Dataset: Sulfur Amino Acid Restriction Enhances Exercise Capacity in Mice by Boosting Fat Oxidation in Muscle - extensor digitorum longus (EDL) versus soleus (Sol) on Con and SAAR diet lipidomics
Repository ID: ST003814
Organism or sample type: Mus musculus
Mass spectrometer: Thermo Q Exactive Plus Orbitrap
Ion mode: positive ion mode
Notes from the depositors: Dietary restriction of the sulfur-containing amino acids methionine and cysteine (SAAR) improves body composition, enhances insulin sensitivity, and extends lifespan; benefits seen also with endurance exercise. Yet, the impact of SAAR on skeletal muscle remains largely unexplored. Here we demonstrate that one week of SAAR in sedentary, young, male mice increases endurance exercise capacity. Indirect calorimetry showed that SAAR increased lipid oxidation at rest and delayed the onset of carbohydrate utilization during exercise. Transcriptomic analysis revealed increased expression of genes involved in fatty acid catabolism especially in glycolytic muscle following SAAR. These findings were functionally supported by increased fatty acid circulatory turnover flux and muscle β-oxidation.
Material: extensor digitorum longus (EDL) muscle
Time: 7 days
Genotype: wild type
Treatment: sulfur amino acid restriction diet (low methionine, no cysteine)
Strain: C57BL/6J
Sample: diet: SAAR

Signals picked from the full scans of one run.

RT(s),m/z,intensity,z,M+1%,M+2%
352,708.438,2.4e5,-,-,-
353,694.438,6.6e5,-,-,-
353,704.943,5.4e5,2,93,-
353,693.936,4.4e5,-,-,-
353,919.238,3.9e5,3,142,-
353,933.913,3.5e5,3,165,-
353,948.588,3.3e5,3,160,-
353,576.567,3.1e5,-,-,-
353,567.963,3.0e5,-,-,-
353,558.957,2.9e5,-,-,-
353,550.152,2.8e5,-,-,-
353,719.695,2.6e5,-,-,-
353,705.696,2.5e5,-,-,-
353,730.702,2.4e5,-,-,-
355,738.464,7.1e5,-,-,-
355,738.214,6.7e5,2,54,-
355,705.194,6.7e5,-,-,-
355,716.200,6.1e5,-,-,-
355,749.220,5.8e5,-,-,-
355,727.207,5.8e5,2,54,-
355,737.963,4.8e5,-,-,-
355,585.373,4.5e5,-,-,-
355,978.274,4.4e5,-,-,-
355,715.950,4.1e5,2,107,-
355,726.956,3.9e5,2,102,-
355,963.264,3.6e5,3,127,-
356,771.233,8.3e5,-,-,-
356,760.227,6.9e5,-,-,-
356,759.976,4.5e5,2,129,-
356,748.969,4.3e5,2,109,-
356,611.989,3.9e5,-,-,-
356,602.983,3.8e5,-,-,-
356,771.735,3.7e5,-,-,-
356,602.783,3.2e5,-,-,-
356,603.184,3.0e5,-,-,-
356,992.949,2.7e5,-,-,-
356,760.728,2.7e5,-,-,-
356,585.573,2.6e5,-,-,-
356,593.977,2.6e5,-,-,-
356,585.172,2.5e5,-,-,-
